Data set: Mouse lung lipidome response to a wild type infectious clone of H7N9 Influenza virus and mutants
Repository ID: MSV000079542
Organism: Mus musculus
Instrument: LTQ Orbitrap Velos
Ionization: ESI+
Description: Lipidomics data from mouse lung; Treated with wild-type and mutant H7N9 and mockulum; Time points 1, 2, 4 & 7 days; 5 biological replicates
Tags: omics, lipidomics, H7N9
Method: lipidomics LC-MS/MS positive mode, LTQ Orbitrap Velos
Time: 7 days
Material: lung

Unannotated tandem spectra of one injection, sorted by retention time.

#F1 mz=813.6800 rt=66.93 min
m/z (Th)	Height
183.9966	100
628.5961	19
753.6023	7
754.6785	3
795.6893	22

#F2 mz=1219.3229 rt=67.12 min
m/z (Th)	Height
311.2283	70
325.1089	52
355.1801	89
357.0793	58
372.1494	46
429.1369	56
431.2770	62
446.4176	50
534.2695	69
607.3030	88
609.4080	83
837.8655	61
1106.0568	53
1160.1082	100
1188.3579	64
1189.2308	52
1201.7783	90
1202.5466	64

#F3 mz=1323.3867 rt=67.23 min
m/z (Th)	Height
116.0821	6
209.0373	6
223.0612	8
237.0779	100
238.0788	18
239.0745	8
474.0817	6
477.4001	7
600.7811	6
669.4951	6
768.6033	6
828.3609	6
1107.5525	6
1143.5685	6
1298.6757	13

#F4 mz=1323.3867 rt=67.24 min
m/z (Th)	Height
133.1698	6
163.0587	8
164.8156	6
211.8469	6
223.0623	10
237.0775	100
238.0777	15
283.8241	6
311.1025	7
403.1921	7
638.0080	7
964.8828	10
1130.3560	6
1184.9523	8
1198.9049	6
1298.6677	11

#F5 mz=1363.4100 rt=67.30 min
m/z (Th)	Height
730.5203	23
855.5833	10
1012.7465	59
1061.9122	19
1159.9445	10
1209.4823	42
1273.7300	17
1285.3977	43
1345.4939	100
1354.4911	39

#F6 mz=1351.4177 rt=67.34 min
m/z (Th)	Height
701.7233	14
717.4812	17
752.5710	40
799.8726	25
823.9928	18
833.5839	31
936.9788	24
979.5496	49
1165.2448	19
1209.9557	13
1245.0735	35
1250.2394	17
1273.8391	16
1274.9264	33
1275.5701	100
1298.7726	24
1303.3142	41
1334.0205	15

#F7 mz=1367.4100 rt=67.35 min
m/z (Th)	Height
641.3948	21
1039.6669	14
1108.2806	100
1123.1123	47
1295.4275	45
1305.3198	42
1350.8193	89

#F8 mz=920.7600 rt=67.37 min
m/z (Th)	Height
574.5618	5
575.6730	4
597.6042	6
598.5662	18
599.5824	28
600.5797	35
601.5711	36
621.5688	5
622.5786	15
623.5742	17
624.5581	9
625.6002	8
885.8290	8
902.8439	3
903.8458	100

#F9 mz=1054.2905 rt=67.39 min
m/z (Th)	Height
149.0440	78
221.0828	80
225.0414	52
239.0931	40
281.0494	61
282.0499	17
285.0080	37
299.0601	84
300.0594	28
341.0157	32
342.0163	16
344.9734	18
355.0676	100
356.0686	49
359.0263	58
360.0270	24
415.0345	26
416.0352	16

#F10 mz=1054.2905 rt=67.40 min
m/z (Th)	Height
149.0439	60
167.0542	15
221.0828	72
225.0414	47
239.0932	35
266.9967	6
281.0495	58
285.0079	34
295.1013	5
299.0600	75
341.0157	35
344.9743	17
355.0676	100
359.0264	56
400.9814	11
415.0343	29
418.9936	6
429.0856	12

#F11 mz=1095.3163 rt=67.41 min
m/z (Th)	Height
429.0701	17
535.3379	15
737.8467	11
782.6594	15
783.8502	14
839.0995	12
915.5585	19
938.0146	9
939.0488	9
1011.7427	10
1034.3831	10
1036.0303	18
1051.2579	10
1051.9075	20
1059.8785	15
1066.1184	16
1078.2687	100
1079.1285	49

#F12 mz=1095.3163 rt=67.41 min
m/z (Th)	Height
575.4888	9
644.2789	9
749.5150	11
787.6118	9
818.6141	11
823.8881	11
838.8046	10
867.0653	23
936.9467	13
1007.1320	14
1034.8282	19
1038.0615	20
1039.7363	10
1049.2108	10
1050.1990	15
1063.5786	13
1077.0560	100
1078.1525	78

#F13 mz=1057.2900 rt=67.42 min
m/z (Th)	Height
149.0440	100
167.0545	22
221.0829	66
222.0835	23
225.0415	56
226.0416	19
239.0936	32
281.0494	44
282.0503	22
285.0083	52
286.0083	21
299.0603	56
300.0605	29
341.0157	21
355.0676	28
356.0688	19
359.0263	41
360.0273	24

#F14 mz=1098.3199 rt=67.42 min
m/z (Th)	Height
267.0395	16
458.0406	15
573.7150	12
624.9421	15
756.3068	12
798.0017	14
810.6442	17
882.8645	16
954.1791	14
1037.8976	35
1038.6327	21
1039.2971	14
1051.5679	15
1052.1959	18
1055.3745	13
1080.2333	100
1081.3806	54
1082.3439	21

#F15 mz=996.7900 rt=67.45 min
m/z (Th)	Height
337.3320	4
338.2691	4
369.2643	4
647.5804	7
648.5614	18
649.5768	43
650.5990	73
651.5892	75
652.5614	8
653.5826	4
674.6746	6
675.6674	5
697.6550	3
698.7301	8
699.6233	15
961.9619	4
978.9449	7
979.8965	100

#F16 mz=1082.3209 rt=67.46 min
m/z (Th)	Height
281.0934	15
355.1960	18
506.4653	27
773.8507	27
824.9198	22
835.8284	15
838.9227	28
973.7245	21
1020.2704	19
1022.9946	27
1023.9686	32
1024.9752	33
1037.8650	21
1047.0483	15
1047.9686	18
1065.2761	100
1066.2714	56
1067.1871	15

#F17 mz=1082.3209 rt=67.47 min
m/z (Th)	Height
281.1485	20
341.1725	11
355.1328	29
429.0899	19
503.2264	32
577.2247	9
606.6335	13
837.9476	9
943.0225	9
994.3154	10
1007.9808	9
1020.1544	9
1022.0377	29
1024.0051	25
1038.9772	8
1050.7566	10
1064.1097	100
1065.1384	44

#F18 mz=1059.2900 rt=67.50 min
m/z (Th)	Height
149.0439	100
221.0828	86
222.0836	39
223.0794	43
225.0417	58
239.0935	45
281.0493	51
283.0466	38
285.0082	33
299.0598	53
300.0605	47
301.0573	60
355.0677	61
356.0681	62
357.0659	74
358.0659	41
359.0273	44
361.0233	38

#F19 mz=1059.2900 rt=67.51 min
m/z (Th)	Height
281.0192	37
282.0123	31
282.9972	40
284.0397	20
355.0513	61
356.0408	67
357.0464	100
358.0402	58
359.0418	26
429.1055	19
430.0836	28
431.0998	55
432.0763	34
505.1021	37
506.1038	33
507.1161	20
1042.2347	25
1059.3037	90

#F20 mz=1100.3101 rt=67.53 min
m/z (Th)	Height
281.0226	29
295.1501	25
348.2585	19
563.3425	19
647.7034	27
711.7843	35
721.6350	19
826.0912	32
837.8767	81
846.8688	26
851.9550	19
956.2104	22
991.8167	28
1040.1432	35
1051.4435	100
1082.0300	30
1082.7190	33
1083.5739	51

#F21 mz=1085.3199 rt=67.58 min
m/z (Th)	Height
282.1084	17
311.1505	20
355.0754	14
443.3720	27
508.5250	27
629.4236	29
832.4775	17
880.9611	26
923.9904	51
974.9977	31
980.1272	25
999.8196	17
1000.9557	26
1004.2583	14
1024.2231	17
1044.1372	15
1064.9979	20
1067.4403	100

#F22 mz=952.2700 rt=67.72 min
m/z (Th)	Height
351.2772	8
621.5394	14
622.5209	70
623.6301	78
624.4786	12
645.5393	4
646.5339	17
647.5001	17
648.5940	11
649.6001	8
669.6362	18
670.5093	83
671.6248	100
672.5876	21
696.5773	9
697.5667	5
933.9587	14
934.9860	11

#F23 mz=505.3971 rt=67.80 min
m/z (Th)	Height
221.1765	5
281.1240	17
283.1732	17
381.3480	5
415.1101	5
417.2601	10
431.4109	7
445.4210	12
447.4366	9
451.3554	5
459.6580	15
460.4858	14
469.3445	10
470.3040	7
487.4811	100
488.4676	13
489.1378	5
497.2604	8

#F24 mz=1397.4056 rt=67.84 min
m/z (Th)	Height
355.0426	7
683.3366	9
719.8044	3
765.9795	9
957.1266	4
968.2917	7
988.0032	6
1007.9879	4
1141.8024	7
1146.2235	5
1170.3187	11
1180.9307	16
1237.3015	4
1324.3025	6
1338.2435	5
1347.4740	4
1349.4497	100
1381.4387	8

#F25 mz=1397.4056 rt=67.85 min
m/z (Th)	Height
837.7853	3
973.0516	4
1126.0947	4
1159.2488	5
1166.9734	6
1221.1555	4
1341.4270	5
1347.2897	6
1348.5157	100
1361.2598	5
1379.2915	10
1380.0162	5

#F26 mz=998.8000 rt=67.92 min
m/z (Th)	Height
649.6360	15
650.6613	37
651.5739	55
652.6478	36
653.5977	25
671.5469	24
677.6523	3
699.6311	6
700.6625	8
701.6304	10
717.6591	9
936.0582	4
953.9006	6
963.8887	7
980.1190	12
981.0934	22
981.8507	100
982.6135	4

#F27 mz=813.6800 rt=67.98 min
m/z (Th)	Height
184.0075	100
628.6230	22
753.6774	5
754.7383	3
794.9946	4
795.8130	28

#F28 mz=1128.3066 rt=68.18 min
m/z (Th)	Height
149.0439	100
167.0544	22
221.0829	76
222.0830	18
225.0414	72
239.0933	39
281.0496	57
285.0079	66
286.0078	20
299.0600	66
300.0605	21
341.0159	39
342.0154	17
344.9740	24
355.0676	35
356.0679	16
359.0264	58
360.0270	24

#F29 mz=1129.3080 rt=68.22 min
m/z (Th)	Height
149.0439	100
167.0540	27
221.0829	91
222.0832	24
225.0415	78
239.0935	45
281.0491	60
285.0078	41
299.0602	73
300.0601	34
341.0160	43
342.0172	25
355.0675	86
356.0687	48
357.0660	42
359.0261	57
360.0275	38
361.0258	28

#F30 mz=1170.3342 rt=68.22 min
m/z (Th)	Height
545.5649	21
757.2522	38
788.6134	49
823.8943	48
901.8174	24
919.7504	32
955.8944	21
977.8416	21
988.2161	20
1008.8162	27
1029.8457	30
1055.2791	32
1084.4017	31
1108.2062	30
1110.2518	22
1111.7175	43
1153.1871	100
1154.0477	67

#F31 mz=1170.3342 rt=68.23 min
m/z (Th)	Height
315.2305	43
395.4222	39
604.7389	50
643.2845	65
795.6072	57
839.0444	59
907.1682	53
915.6465	40
937.9797	62
966.7651	42
970.0422	63
996.0948	42
999.9768	60
1075.4789	69
1095.9178	57
1110.1334	65
1112.2319	65
1153.1609	100

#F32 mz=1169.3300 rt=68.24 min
m/z (Th)	Height
563.3486	12
770.2679	17
848.0009	13
985.1289	13
996.1932	20
1011.9215	12
1027.7711	19
1028.8425	17
1052.1486	25
1095.1735	13
1105.8788	19
1109.2850	53
1125.1648	26
1133.2288	23
1134.2528	23
1151.1587	100
1152.0892	69
1152.9285	23

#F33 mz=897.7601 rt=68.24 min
m/z (Th)	Height
576.5755	3
577.5564	5
578.6012	4
597.5485	7
599.6239	15
600.6207	37
601.5912	30
619.5779	4
643.5333	7
863.8304	4
880.8120	40
881.7816	100
882.4680	5

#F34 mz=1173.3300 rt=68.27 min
m/z (Th)	Height
546.4701	18
562.5560	24
615.2184	20
622.6857	17
633.5294	17
766.9001	29
837.7411	34
857.9550	19
918.3611	19
920.7352	29
1048.2499	24
1068.9141	17
1075.8137	60
1082.2262	16
1093.2372	18
1113.2092	85
1138.0743	23
1155.0698	100

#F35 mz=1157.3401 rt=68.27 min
m/z (Th)	Height
324.9749	55
821.7706	57
848.9563	54
888.9083	62
894.1877	66
905.6101	56
984.8724	50
1039.6702	57
1041.1609	93
1062.3751	75
1101.2915	56
1109.4507	51
1110.3324	72
1122.2097	64
1123.2167	89
1124.2111	50
1140.3033	67
1141.1255	100

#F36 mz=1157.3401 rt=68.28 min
m/z (Th)	Height
355.2933	43
506.1333	28
788.0042	23
791.9337	19
796.7456	25
799.6895	25
830.8929	20
896.7207	21
926.9893	29
929.9982	38
1069.4290	25
1094.1603	29
1112.0508	34
1121.2936	30
1122.2415	31
1123.0635	40
1139.1617	100
1140.3130	38

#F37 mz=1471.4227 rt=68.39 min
m/z (Th)	Height
598.8582	5
599.6221	18
643.4039	5
852.5435	5
861.7544	10
873.7551	38
899.6234	8
1201.4828	18
1421.6033	9
1422.5422	16
1423.5283	100
1424.4615	5
1454.4080	14

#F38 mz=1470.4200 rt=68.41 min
m/z (Th)	Height
1044.0553	8
1125.3334	3
1146.2517	6
1199.5872	29
1277.0624	13
1420.2544	12
1421.3770	100
1440.6459	3
1452.1978	6

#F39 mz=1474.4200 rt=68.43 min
m/z (Th)	Height
313.1507	12
343.0747	6
371.1003	10
599.6891	19
601.7983	6
849.6241	17
873.6237	74
874.6415	14
875.6698	34
879.6433	16
891.5983	6
916.7875	7
1201.6056	6
1202.6501	7
1423.5226	6
1424.7533	14
1425.4871	100
1456.6799	5

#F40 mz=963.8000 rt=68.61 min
m/z (Th)	Height
601.6462	10
602.5987	25
617.1003	13
618.7362	19
631.5911	6
635.6447	30
636.5209	6
648.5887	6
657.6450	7
659.6216	16
661.3585	6
664.5968	6
665.5303	7
693.5574	10
927.6553	11
928.8302	51
945.9788	34
946.8876	100

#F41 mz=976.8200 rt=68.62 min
m/z (Th)	Height
645.6107	33
646.5577	38
647.6469	91
648.5696	100
653.6942	20
654.7231	21
671.6475	48
672.6313	63
673.6005	29
674.6830	35
691.5527	20
692.6848	20
693.5826	22
694.5774	45
719.5687	20
720.5961	35
958.8717	27
959.9978	80

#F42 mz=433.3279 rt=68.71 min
m/z (Th)	Height
85.1081	35
99.1070	17
127.0713	63
141.1072	66
148.9886	19
167.0399	3
208.9568	4
210.9605	4
275.1095	100
289.1240	90
293.1792	32
307.1971	23
319.0346	5
320.9424	33
322.9349	26
345.0755	3
415.3893	20
416.3639	4

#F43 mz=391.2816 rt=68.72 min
m/z (Th)	Height
71.0900	11
113.0757	30
148.9727	92
166.9646	21
260.2585	3
261.0988	17
279.1188	100
373.2928	10

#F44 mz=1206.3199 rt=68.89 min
m/z (Th)	Height
281.1024	54
282.0403	42
283.0493	41
341.0531	64
342.0530	29
342.9898	90
355.2069	79
356.1613	40
357.0794	62
429.0665	98
430.1195	88
431.1328	100
432.1618	42
503.0985	32
504.2183	53
505.2107	56
1173.1647	45
1188.1942	24

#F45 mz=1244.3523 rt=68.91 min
m/z (Th)	Height
435.3867	47
436.5059	53
499.3789	40
622.7145	39
743.6876	85
806.5800	49
873.7766	43
950.6902	92
1100.5450	48
1104.1339	75
1182.3898	42
1188.0662	54
1201.2760	66
1210.5404	45
1216.4055	77
1227.2720	59
1228.2140	60
1229.4062	100

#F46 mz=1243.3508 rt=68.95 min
m/z (Th)	Height
727.7978	36
929.0059	44
952.1689	42
1049.0983	35
1099.0233	35
1109.4990	35
1131.3848	42
1162.2474	68
1167.4395	78
1183.2219	40
1185.3743	56
1191.4851	57
1198.4119	35
1207.4490	75
1210.8359	35
1225.2866	100
1226.1475	85
1226.9404	31

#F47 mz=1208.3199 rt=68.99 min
m/z (Th)	Height
281.0726	29
282.0993	14
283.0018	42
343.0580	22
354.9875	17
356.0025	34
357.0458	36
358.0658	34
429.0552	27
430.0840	27
431.1514	64
432.0806	49
433.1862	32
505.1051	42
507.0764	24
1175.3174	14
1191.2993	18
1208.3322	100

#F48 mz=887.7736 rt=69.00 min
m/z (Th)	Height
337.3843	12
339.3177	23
531.5996	48
533.6417	31
549.5317	57
551.5426	38
567.6212	19
569.6168	13
575.6417	18
589.5884	15
590.6711	17
591.5968	11
592.7029	11
601.6497	15
605.6694	26
852.8999	16
869.8639	66
870.8527	100

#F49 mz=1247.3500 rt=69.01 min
m/z (Th)	Height
459.1957	21
592.9007	78
637.6551	29
681.6078	76
696.7458	26
729.8718	58
806.5679	39
858.8719	57
878.6923	56
905.3021	38
942.0793	33
952.3746	21
1023.9930	26
1143.8099	39
1176.9142	72
1187.3411	43
1205.2812	47
1229.5332	100

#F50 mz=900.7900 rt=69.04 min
m/z (Th)	Height
576.6160	9
577.6687	23
578.5644	25
579.5677	16
580.5532	6
597.6075	13
599.6177	14
600.5640	23
601.5530	30
602.5513	35
603.5752	23
621.5149	8
625.5234	5
626.6003	6
645.4949	11
865.8209	7
882.8380	54
883.8315	100

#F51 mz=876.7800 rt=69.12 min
m/z (Th)	Height
575.5499	16
576.5784	21
577.5561	31
578.5756	27
579.5466	17
595.5068	11
597.5422	36
601.5521	12
602.5479	18
603.5598	20
604.5776	16
605.5885	10
619.5338	5
621.5271	20
623.5077	13
841.8280	8
858.9908	7
859.8373	100

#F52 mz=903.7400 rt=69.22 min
m/z (Th)	Height
599.6228	5
601.6351	10
602.6016	4
603.5983	6
604.6096	6
605.6136	4
621.5811	60
623.5737	100
624.5411	4
646.5671	4
885.9021	16
886.8824	7

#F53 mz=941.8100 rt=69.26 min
m/z (Th)	Height
609.6008	16
611.6661	10
643.6201	13
645.5865	13
659.6668	38
661.6104	24
670.5914	9
671.5688	11
673.7061	27
685.6347	32
853.9459	14
881.7980	41
882.8182	23
885.1697	11
905.9839	12
907.0513	10
923.8981	100
924.9153	34

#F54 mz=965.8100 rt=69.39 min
m/z (Th)	Height
578.4894	8
603.6760	15
604.5358	11
617.6829	9
619.5332	10
620.6473	7
637.5889	9
649.5161	11
659.5435	9
661.5757	15
666.6315	23
681.7290	8
695.5613	14
905.7113	10
929.9562	11
930.8759	17
947.9065	53
948.9158	100

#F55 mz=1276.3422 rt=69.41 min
m/z (Th)	Height
267.0660	11
281.0148	35
282.0297	11
325.0496	13
326.9437	12
341.0202	37
341.9949	19
355.0343	100
356.0605	44
415.1034	6
416.1275	6
429.0520	72
430.0807	55
503.1263	39
504.2119	34
578.2423	6
1243.6147	7
1244.4622	17

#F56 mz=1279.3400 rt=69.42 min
m/z (Th)	Height
281.0852	55
282.0887	30
282.9637	18
324.9779	18
341.0721	45
342.1277	20
355.0978	100
356.0178	69
357.0471	31
358.0954	17
429.0969	96
430.0588	75
431.0432	46
432.1298	32
503.1225	37
504.1593	39
505.1262	41
1246.1873	23

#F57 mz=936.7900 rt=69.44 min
m/z (Th)	Height
589.5693	12
603.5792	28
615.6182	26
623.5732	6
637.5776	23
639.5889	11
649.5673	8
651.5748	5
901.8741	7
919.8483	100

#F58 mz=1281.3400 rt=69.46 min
m/z (Th)	Height
282.0432	38
283.1061	26
327.1277	23
341.0314	33
343.0451	37
355.0888	100
356.0825	92
357.1283	72
358.1617	62
417.1057	22
429.0618	70
430.1525	96
431.1898	78
432.2209	35
503.1670	25
505.1176	53
506.1711	45
1248.1736	24

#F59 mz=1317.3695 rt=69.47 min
m/z (Th)	Height
349.1875	14
665.7192	36
741.7391	51
779.6738	26
822.7775	21
893.9865	18
897.5911	17
1078.0607	29
1084.2931	19
1106.2212	18
1162.4062	29
1178.0519	28
1204.0402	26
1230.0029	34
1238.1617	24
1258.2711	95
1289.0631	41
1300.2606	100

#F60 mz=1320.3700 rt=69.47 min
m/z (Th)	Height
429.1602	30
483.3691	25
689.9423	36
836.8307	23
841.5127	50
873.0297	29
955.2563	49
1049.9784	30
1068.1539	22
1075.0865	24
1100.3088	28
1192.9780	51
1248.4884	22
1258.3110	31
1265.3260	38
1290.2640	33
1302.0123	100
1306.5791	24

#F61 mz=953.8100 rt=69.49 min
m/z (Th)	Height
351.2126	7
603.4827	9
605.6868	3
606.7129	3
621.6272	10
623.6592	3
625.5913	84
626.4895	3
645.6051	5
647.6080	4
649.6119	18
669.5458	19
671.5754	100
672.4192	4
673.5531	9
697.6570	16
936.9583	14

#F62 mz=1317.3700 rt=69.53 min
m/z (Th)	Height
493.3992	50
501.3982	41
683.5518	36
723.5021	25
734.4594	30
844.8853	34
947.1755	51
966.1952	39
1055.0789	26
1058.7788	31
1100.3168	49
1105.3828	35
1210.1907	36
1221.3091	28
1281.4675	28
1286.8250	40
1299.0419	100
1300.4152	97

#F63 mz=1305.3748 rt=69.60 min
m/z (Th)	Height
467.2600	14
505.2848	13
547.6928	17
585.8715	18
653.6201	16
799.9606	21
811.7313	18
937.9789	13
1005.1165	22
1036.2821	17
1132.9457	42
1136.2823	15
1146.2010	15
1189.4333	15
1227.3323	56
1228.4663	20
1288.1846	100
1289.2902	31

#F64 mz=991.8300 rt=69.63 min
m/z (Th)	Height
643.6382	13
645.8116	17
654.5836	11
661.7852	11
663.7004	35
670.7549	11
690.5969	11
692.6947	23
709.5696	11
721.6683	17
866.0560	12
928.9354	17
931.8706	16
933.0812	18
947.2151	11
955.9431	14
973.9570	100
975.0397	94

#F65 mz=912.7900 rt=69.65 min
m/z (Th)	Height
565.6523	4
566.6316	7
567.6313	4
589.6614	4
599.6002	28
601.6317	10
613.6497	16
615.6355	49
617.6301	4
627.6150	4
877.8486	7
895.2047	7
895.8900	100
896.7462	4

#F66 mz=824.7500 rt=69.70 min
m/z (Th)	Height
523.5598	17
524.5248	46
525.5320	40
549.5791	30
550.5691	88
551.5521	100
552.5702	31
553.5869	31
577.5721	12
578.5747	42
579.5759	50
806.8605	6
807.8160	18

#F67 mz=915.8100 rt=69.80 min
m/z (Th)	Height
559.6017	9
577.5684	20
578.5500	14
587.6266	8
600.6794	8
601.5980	9
602.6298	10
615.5897	13
616.5914	14
617.6243	15
618.5894	16
633.6553	8
642.6437	12
645.4537	10
659.6763	8
880.7802	18
897.9506	33
898.8702	100

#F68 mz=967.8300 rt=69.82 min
m/z (Th)	Height
602.7249	8
604.6564	8
635.6704	13
637.7070	10
639.6289	27
650.6046	10
663.6819	15
668.5695	16
669.6957	10
671.5555	34
685.5659	28
686.5011	9
697.6211	17
907.9393	22
932.9203	21
949.2695	24
950.0031	100
950.9302	47

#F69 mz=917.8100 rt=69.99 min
m/z (Th)	Height
577.4460	6
578.6409	7
600.6428	5
601.6021	19
602.6320	41
603.7185	9
604.7576	24
617.6643	56
618.5894	100
619.7927	21
620.6298	39
634.6460	6
635.6802	6
661.6714	7
858.8593	5
882.9495	46
899.4209	11
900.7982	73

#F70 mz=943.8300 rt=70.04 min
m/z (Th)	Height
598.9919	44
599.6031	24
600.5977	20
611.8619	24
625.5713	21
647.6464	27
661.7371	83
673.6537	95
675.7169	34
687.7377	48
699.8726	23
755.6923	23
839.4260	24
883.8217	47
885.0298	52
902.0406	59
926.0122	100
926.9598	60

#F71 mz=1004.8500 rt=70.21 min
m/z (Th)	Height
653.6549	7
654.6577	15
655.6307	18
656.6544	9
657.6499	10
681.6694	3
682.7100	8
683.6933	8
702.6512	5
703.6228	6
704.6394	6
705.6506	8
969.8994	6
987.0983	5
987.9452	100

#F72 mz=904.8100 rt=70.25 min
m/z (Th)	Height
95.0849	42
180.8509	21
197.9616	23
228.0472	19
260.1607	21
296.8672	19
331.3552	22
601.5176	55
602.5374	26
602.5997	20
603.5252	100
604.5255	80
605.5316	69
606.5393	52
607.5526	24
623.4955	69
625.5063	26
631.5285	24

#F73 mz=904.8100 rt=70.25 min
m/z (Th)	Height
580.6178	6
599.6547	8
601.6278	10
602.6207	16
603.6399	31
604.6279	38
605.6115	32
606.6224	18
607.6078	13
621.5847	12
623.5670	33
625.5659	28
630.6344	8
631.6792	7
649.6205	17
869.8733	9
886.9717	9
887.8783	100

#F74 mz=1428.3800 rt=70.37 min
m/z (Th)	Height
326.1498	25
341.0281	51
342.0367	10
343.8927	14
355.1207	100
356.0916	55
429.1311	14
430.1218	47
431.0926	49
504.0931	35
581.3173	10
1393.8356	54
1395.2382	41
1410.5142	23
